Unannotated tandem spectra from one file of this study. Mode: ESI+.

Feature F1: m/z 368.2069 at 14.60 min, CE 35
189.0949	100
291.1310	81
263.1349	58
278.0789	54
161.0990	50
119.0872	41
291.1104	40
189.0840	37
207.1062	35
263.1168	28
278.0596	27
147.0829	26
249.1187	26
171.0838	26
193.1242	25
207.0937	14
249.1020	12
133.1032	12
157.0523	12
192.0694	11
179.1101	10
309.1196	10
143.0879	10
193.1128	10
190.0981	8
292.1346	8
322.0716	8
144.1041	8
145.0670	6
264.1385	6
345.0063	6
199.0257	5
279.0810	5
309.0969	5
309.1418	5
121.0299	5

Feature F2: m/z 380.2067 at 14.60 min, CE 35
275.0723	100
276.0562	12

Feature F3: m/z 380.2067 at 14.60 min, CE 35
275.1354	100

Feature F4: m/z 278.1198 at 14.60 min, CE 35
227.1040	100
225.0883	36
249.1171	36
183.0777	30
205.0908	26
234.0936	25
247.1014	24
256.1067	22
203.0752	17
196.0856	14
161.0646	13
218.0987	10
240.1118	10
174.0724	6
181.0621	5

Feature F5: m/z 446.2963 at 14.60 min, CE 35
429.2693	100
430.2726	14
428.3159	12
429.1877	7
271.0940	6
270.1118	4

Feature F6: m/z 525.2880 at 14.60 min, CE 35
525.2314	100

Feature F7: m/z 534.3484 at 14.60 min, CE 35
504.3302	100
504.2825	34
459.2973	34
415.2688	33
309.1998	24
177.1154	22
459.2562	22
517.3073	22
415.2331	19
265.1715	18
353.2284	17
221.1433	16
397.2572	14
517.2571	14
309.1768	13
371.2403	12
353.2004	10
485.3152	9
283.1829	9
265.1533	9
397.2239	8
327.2111	8
371.2099	8
221.1295	7
485.2703	6
488.2583	6
499.2950	6
239.1545	5
175.0996	5
283.1631	5
460.3010	5
499.2484	4
327.1867	4

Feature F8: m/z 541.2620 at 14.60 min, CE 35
366.9895	100
443.0252	70
461.0365	62
366.9600	58
365.1326	49
460.9946	46
442.9857	44
385.0010	44
481.1145	41
365.1037	26
481.0698	26
384.9695	25
499.1259	24
497.2472	20
499.0790	16
348.9778	15
497.2005	14
522.9864	13
462.0401	11
444.0282	11
348.9513	10
460.9541	9
367.9923	9
277.1033	9
522.9368	9
461.9978	8
321.1318	8
443.9887	8
482.1170	8
367.0762	6
277.0839	6
461.0643	5
233.0747	5
347.1481	5

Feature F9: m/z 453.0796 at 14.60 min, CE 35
277.0471	100
277.1411	15
278.0503	10
435.3331	7
277.1770	6
435.1635	5
435.2955	5

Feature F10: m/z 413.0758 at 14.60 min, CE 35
353.0543	100
297.0646	60
237.1103	35
237.1479	25
395.1343	21
255.0538	17
334.0635	13
237.0760	12
237.0555	12
395.1692	12
351.0748	10
354.0577	10
389.9239	9
371.0652	8
316.0525	7
395.0665	7
237.0431	5
377.0547	5
324.0655	5
309.0643	5
298.0499	5
333.8111	5
298.0684	5
236.1279	4
219.1015	4
349.0592	4
325.0595	4
307.2014	4
333.1303	4

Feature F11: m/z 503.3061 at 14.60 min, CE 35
415.2689	100
459.2562	81
397.2574	19
283.1830	19
239.1547	17
175.0996	15
353.2285	13
460.3014	10
485.3152	9
267.1873	9
310.2037	7
416.2724	7
441.2862	6
372.2440	6
178.1189	6
219.1277	6
485.2696	6
354.2323	6
415.2967	6
222.1470	5
223.1452	5
266.1751	5
223.1590	5
284.1866	5
416.2364	4
311.2158	4
328.2152	4
267.1691	4
441.2469	4
398.2610	4

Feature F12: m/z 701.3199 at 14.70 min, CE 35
525.2234	100

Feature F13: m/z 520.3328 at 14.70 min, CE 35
503.2428	100
504.1734	15

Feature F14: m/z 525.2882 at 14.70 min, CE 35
525.2877	100
387.1073	13
508.1272	7
465.2476	3
426.8705	2
349.1252	2
348.2532	2
426.8005	2
349.1625	2
496.7977	1

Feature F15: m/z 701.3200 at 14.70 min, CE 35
525.2687	100
526.2243	4

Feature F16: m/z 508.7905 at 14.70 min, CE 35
451.2149	100
443.2428	62
415.7400	42
443.7446	25
485.7921	17
416.2428	17
474.3035	16
159.1126	14
347.1578	14
437.2368	14
490.2919	12
393.7097	12
499.7863	12
187.1076	11
231.1706	10
429.2457	9
332.1499	7
467.7831	6
394.2113	6
300.1916	6
333.1308	6
429.7483	6
333.1669	5
434.2410	4

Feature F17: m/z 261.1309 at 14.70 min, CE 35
237.9082	100
219.8977	75
243.1012	43
243.1374	35
216.1133	27
170.0446	18
202.0863	16
244.0982	16
243.1150	13
141.0910	13
239.0951	11
243.0642	9
239.0589	9
225.1272	8
255.9190	8
243.0141	8
244.1183	8
221.0849	8
243.2108	8
215.1065	7
244.1330	7
201.1273	7
242.1034	6
233.0810	6
233.1169	5
243.1741	5
188.1182	5
232.0965	5
215.1427	5
182.0274	5
237.9916	5
234.1123	4

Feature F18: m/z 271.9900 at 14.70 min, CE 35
271.9898	100
253.9794	82
230.9633	79
212.9527	35
248.9738	34
253.0443	14
253.1434	9
213.1119	9
248.9004	7
209.1508	7
209.0229	6
254.9832	6
230.8898	6
85.0282	6
254.1750	6
256.1323	5
227.0341	5
253.1952	4
254.0471	4
253.1586	4
226.0861	4

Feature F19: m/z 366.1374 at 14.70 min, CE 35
205.0318	100
307.0635	58
191.1043	57
223.0424	47
302.1749	23
191.0698	15
343.8812	14
276.0553	14
190.0858	11
145.0648	10
206.0350	10
348.0673	9
189.0892	8
349.1288	8
301.1468	7
303.1791	7
298.0502	7
199.0213	7
348.1454	7
235.1078	6
159.1168	6
348.1068	6
138.0550	5
191.0812	5
348.1881	5
342.9188	5
224.0455	5
342.8781	5
347.1843	5
308.0671	5
348.0291	5
261.1603	4

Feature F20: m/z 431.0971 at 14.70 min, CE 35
255.0233	100

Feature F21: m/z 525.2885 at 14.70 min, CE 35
525.2880	100
481.2622	1

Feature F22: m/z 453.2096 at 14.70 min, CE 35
277.0547	100
394.2269	62
277.0355	51
394.1939	36
277.1488	29
395.2294	22
277.1295	17
395.1958	12
277.1846	12
393.0299	11
393.2229	11
277.1116	10
278.0579	9
277.1667	8
435.1423	8
435.1792	8
411.0405	7
392.9977	6
407.1439	5
407.1127	5

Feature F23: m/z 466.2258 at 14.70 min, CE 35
449.2165	100
346.2206	75
449.1759	64
346.1931	42
327.2054	20
450.2199	19
450.1794	11
327.1807	11
442.9327	9
291.1292	8
449.1492	7
442.8939	7
290.1266	6
291.1082	5
291.1648	5
290.1487	5
309.1927	4

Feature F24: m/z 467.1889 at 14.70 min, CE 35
409.1984	100
409.1633	61
345.2169	33
292.1625	32
292.0413	27
345.1900	18
292.1418	16
292.0205	14
346.2201	12
408.2071	11
274.0297	10
410.2011	9
291.1281	7
370.1492	6
408.1723	6
410.1671	6
291.1080	5
291.1444	5
274.0113	4

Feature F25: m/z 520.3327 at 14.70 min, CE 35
503.2790	100
504.3302	7

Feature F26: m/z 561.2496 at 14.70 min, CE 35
561.2491	100
517.2854	21
459.2175	19
239.0866	10
541.2432	8
283.1128	6
309.1284	6
521.2566	6
265.1022	5
543.2390	4
371.1652	4
287.1465	3
195.0604	2
243.1202	2
460.2211	2
327.1389	2
415.1911	2
499.2752	2
237.0708	1
353.1546	1
331.1728	1
542.2470	1
235.1177	1
221.0760	1
323.1701	1
471.2804	1

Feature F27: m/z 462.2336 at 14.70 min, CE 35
286.2013	100
444.2220	52
227.1278	23
261.0605	14
444.2531	14
287.2046	11
403.1598	10
445.2236	8
287.0892	7
287.1255	6
286.1424	6
445.2551	5
141.0183	4

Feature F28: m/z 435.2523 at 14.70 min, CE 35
314.2422	100
348.2316	75
256.1690	59
374.2487	59
144.1041	58
300.2257	56
314.2186	54
153.1299	49
376.1918	49
348.2040	44
359.1640	44
374.2185	35
171.1412	31
300.2038	30
256.1519	29
376.1613	28
359.1357	25
260.1345	23
388.1447	18
130.0881	16
306.1825	13
330.1835	11
315.2456	11
162.1152	10
349.2347	9
213.1353	9
259.1015	8
274.1545	8
260.1173	8
390.2443	8
330.1589	7
301.2284	7
315.2221	7
388.1766	6
275.1387	6
143.0908	6

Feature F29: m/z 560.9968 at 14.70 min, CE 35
486.3232	100
543.2945	90
486.2776	65
513.3117	50
185.1685	34
513.2625	34
544.3512	33
513.8135	27
213.1646	24
487.3262	24
456.2866	23
544.2974	21
442.2882	21
385.2178	19
513.7637	17
487.2802	15
399.7409	14
442.2492	14
185.1579	13
456.7885	12
385.1864	12
504.7997	11
385.7432	10
213.1516	10
541.8246	9
442.7899	9
399.7076	9
328.1969	8
543.2420	8
543.3484	8
520.3186	8
547.3451	7
504.7515	7
385.7116	7
527.9959	7
400.2425	6

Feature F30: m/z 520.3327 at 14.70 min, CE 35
503.2059	100
504.1766	4
